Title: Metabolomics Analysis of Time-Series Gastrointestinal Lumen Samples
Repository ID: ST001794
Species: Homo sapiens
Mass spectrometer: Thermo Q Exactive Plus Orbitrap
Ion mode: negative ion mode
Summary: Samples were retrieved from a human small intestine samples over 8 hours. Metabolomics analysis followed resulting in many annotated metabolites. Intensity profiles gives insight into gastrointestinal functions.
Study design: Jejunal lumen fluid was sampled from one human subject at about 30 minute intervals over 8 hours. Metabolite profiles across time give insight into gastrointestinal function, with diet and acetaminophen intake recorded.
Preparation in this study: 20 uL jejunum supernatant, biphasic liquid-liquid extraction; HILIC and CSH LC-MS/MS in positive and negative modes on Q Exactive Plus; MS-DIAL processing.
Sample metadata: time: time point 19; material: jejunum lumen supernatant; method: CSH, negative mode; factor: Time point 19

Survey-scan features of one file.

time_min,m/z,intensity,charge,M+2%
7.68,403.305,5.9e4,-,-
7.69,620.462,5.8e4,-,-
7.71,413.002,6.8e4,-,-
7.71,199.169,1.5e5,-,-
7.71,578.415,1.3e5,-,-
7.71,394.287,6.8e4,-,-
7.71,418.967,5.8e4,-,-
7.72,212.926,2.5e5,-,-
7.72,142.039,6.5e4,-,-
7.72,137.026,1.5e5,-,-
7.72,705.551,1.2e5,-,-
7.72,465.326,6.4e4,-,-
7.72,226.054,6.0e4,-,-
7.72,160.972,5.9e4,-,-
7.73,186.112,6.6e4,-,-
7.74,212.099,1.8e5,-,-
7.74,344.929,2.0e5,-,-
7.74,213.019,1.6e5,-,-
7.74,383.174,1.3e5,-,-
7.74,288.030,1.1e5,-,-
7.74,256.082,6.7e4,-,-
7.74,188.970,6.2e4,-,-
7.75,212.103,1.5e5,-,-
7.75,469.028,1.2e5,-,-
7.75,463.011,6.7e4,-,-
7.75,212.096,2.3e5,-,-
7.75,115.919,1.3e5,-,-
7.75,508.348,6.8e4,-,-
7.76,176.948,1.7e5,-,-
7.76,156.942,1.4e5,-,-
7.76,292.945,1.2e5,-,-
7.77,242.984,1.1e5,-,-
7.77,447.217,1.1e5,-,-
7.78,316.103,1.6e5,-,-
7.78,218.962,6.4e4,-,-
7.78,119.945,5.8e4,-,-
7.78,211.227,1.9e5,-,-
7.78,404.951,6.2e4,-,-
7.79,137.026,1.7e5,-,-
7.79,507.374,1.4e5,-,-
7.79,334.106,5.8e4,-,-
7.79,274.971,5.8e4,-,-
7.79,310.901,1.6e5,-,-
7.79,322.893,5.7e4,-,-
7.80,215.081,9.8e4,-,-
7.81,278.938,6.6e4,-,-
7.81,139.005,3.5e5,-,-
7.81,577.413,2.3e5,-,-
7.81,137.026,2.1e5,-,-
7.81,420.322,6.3e4,-,-
7.82,316.983,1.2e5,-,-
7.82,322.947,6.6e4,-,-
7.82,279.232,5.7e4,-,-
7.82,464.917,9.9e4,-,-
7.82,143.023,6.6e4,-,-
7.82,138.018,6.5e4,-,-
7.83,135.034,2.5e5,-,-
7.83,494.919,6.3e4,-,-
7.84,370.242,1.4e5,-,-
7.84,344.929,1.8e5,-,-
7.84,220.019,1.5e5,-,-
7.84,116.024,1.1e5,-,-
7.84,188.970,1.0e5,-,-
7.84,292.945,6.6e4,-,-
7.84,409.244,1.2e5,-,-
7.84,213.015,7.2e4,-,-
7.84,181.008,6.5e4,-,-
7.84,334.105,6.2e4,-,-
7.85,212.052,2.0e5,-,-
7.85,359.152,6.5e4,-,-
7.86,118.968,1.1e5,-,-
7.86,262.926,7.0e4,-,-
7.86,215.081,5.8e4,-,-
7.86,213.136,1.7e5,-,-
7.87,233.923,1.4e5,-,-
7.87,413.002,6.1e4,-,-
7.87,508.935,6.4e4,-,-
7.88,240.945,1.5e5,-,-
7.88,322.947,6.7e4,-,-
7.88,143.070,6.0e4,-,-
7.89,212.096,2.4e5,-,-
7.89,412.916,1.1e5,-,-
7.89,140.984,1.4e5,-,-
7.90,282.251,1.2e5,-,-
7.90,171.018,8.8e4,-,-
7.90,218.962,6.6e4,-,-
7.90,119.023,5.7e4,-,-
7.90,426.981,5.6e4,-,-
7.91,300.911,1.2e5,-,-
7.91,194.987,5.6e4,-,-
7.91,232.978,1.5e5,-,-
7.92,215.081,6.3e4,-,-
7.92,463.011,6.7e4,-,-
7.92,119.945,6.6e4,-,-
7.92,159.101,5.9e4,-,-
7.92,274.971,5.9e4,-,-
7.93,486.898,1.2e5,-,-
7.93,620.462,1.0e5,-,-
7.93,352.977,6.8e4,-,-
7.94,211.226,2.1e5,-,-
7.94,214.065,1.5e5,-,-
7.94,398.986,1.1e5,-,-
7.95,141.047,1.7e5,-,-
7.95,141.022,1.3e5,-,-
7.95,233.154,5.7e4,-,-
7.96,129.091,6.0e4,-,-
7.96,176.948,2.0e5,-,-
7.97,262.926,6.3e4,-,-
7.98,141.009,1.4e5,-,-
7.98,322.947,6.5e4,-,-
7.99,508.935,1.4e5,-,-
7.99,181.008,6.8e4,-,-
7.99,256.082,6.5e4,-,-
7.99,214.128,6.0e4,-,-
7.99,276.942,2.0e5,-,-
7.99,310.901,2.0e5,-,-
7.99,176.982,1.2e5,-,-
7.99,287.993,1.1e5,-,-
7.99,116.024,5.7e4,-,-
8.00,135.034,2.4e5,-,-
8.00,140.984,1.7e5,-,-
8.00,418.966,6.5e4,-,-
8.01,156.980,1.1e5,-,-
8.01,188.970,1.3e5,-,-
8.01,363.256,6.2e4,-,-
8.01,143.023,6.0e4,-,-
8.02,212.052,2.1e5,-,-
8.02,146.023,1.2e5,-,-
8.02,426.981,9.9e4,-,-
8.03,214.065,1.3e5,-,-
8.03,414.886,1.2e5,-,-
8.04,282.251,6.9e4,-,-
8.04,322.947,6.6e4,-,-
8.04,409.243,1.1e5,-,-
8.05,440.948,1.2e5,-,-
8.05,118.968,1.2e5,-,-
8.05,300.008,6.4e4,-,-
8.05,352.977,5.8e4,-,-
8.06,492.361,1.9e5,-,-
8.06,213.020,1.5e5,-,-
8.06,115.919,1.4e5,-,-
8.06,279.232,1.1e5,-,-
8.06,138.018,1.1e5,-,-
8.06,379.267,1.0e5,-,-
8.06,420.322,5.8e4,-,-
8.08,143.990,5.7e4,-,-
8.08,214.012,5.6e4,-,-
8.09,297.152,6.8e4,-,-
8.10,211.066,1.1e5,-,-
8.10,322.893,6.2e4,-,-
8.10,404.951,9.7e4,-,-
8.10,129.091,6.8e4,-,-
8.11,262.020,2.0e5,-,-
8.11,212.099,2.0e5,-,-
8.11,297.997,1.4e5,-,-
8.11,192.957,6.2e4,-,-
8.12,226.090,1.2e5,-,-
8.12,256.082,6.7e4,-,-
8.12,394.287,5.7e4,-,-
8.13,507.375,1.4e5,-,-
8.13,398.986,1.2e5,-,-
8.13,278.938,6.5e4,-,-
8.13,478.932,6.1e4,-,-
8.13,705.550,6.0e4,-,-
8.13,316.103,2.3e5,-,-
8.13,508.348,7.1e4,-,-
8.14,212.048,2.6e5,-,-
8.14,212.096,2.4e5,-,-
8.15,500.915,6.0e4,-,-
8.16,148.112,1.4e5,-,-
8.17,141.045,1.5e5,-,-
8.17,142.040,6.4e4,-,-
8.18,135.034,2.3e5,-,-
8.18,359.152,1.2e5,-,-
8.18,215.081,1.2e5,-,-
8.18,316.984,8.7e4,-,-
8.19,136.990,7.2e4,-,-
8.19,232.978,1.6e5,-,-
8.19,213.019,1.4e5,-,-
8.19,508.347,1.1e5,-,-
8.19,409.244,1.1e5,-,-
8.19,413.002,6.3e4,-,-
8.19,777.591,5.8e4,-,-
8.20,140.984,1.8e5,-,-
8.20,683.582,6.2e4,-,-
8.20,306.026,5.9e4,-,-
8.21,188.970,1.2e5,-,-
8.21,194.987,1.1e5,-,-
8.21,286.111,6.8e4,-,-
8.22,212.096,2.2e5,-,-
8.22,447.217,1.1e5,-,-
8.22,226.053,6.1e4,-,-
8.22,348.965,5.9e4,-,-
8.22,478.932,5.7e4,-,-
8.23,213.136,1.4e5,-,-
8.23,116.927,1.4e5,-,-
8.23,184.042,4.4e5,-,-
8.23,211.226,3.0e5,-,-
8.23,212.927,2.8e5,-,-
8.23,412.917,1.1e5,-,-
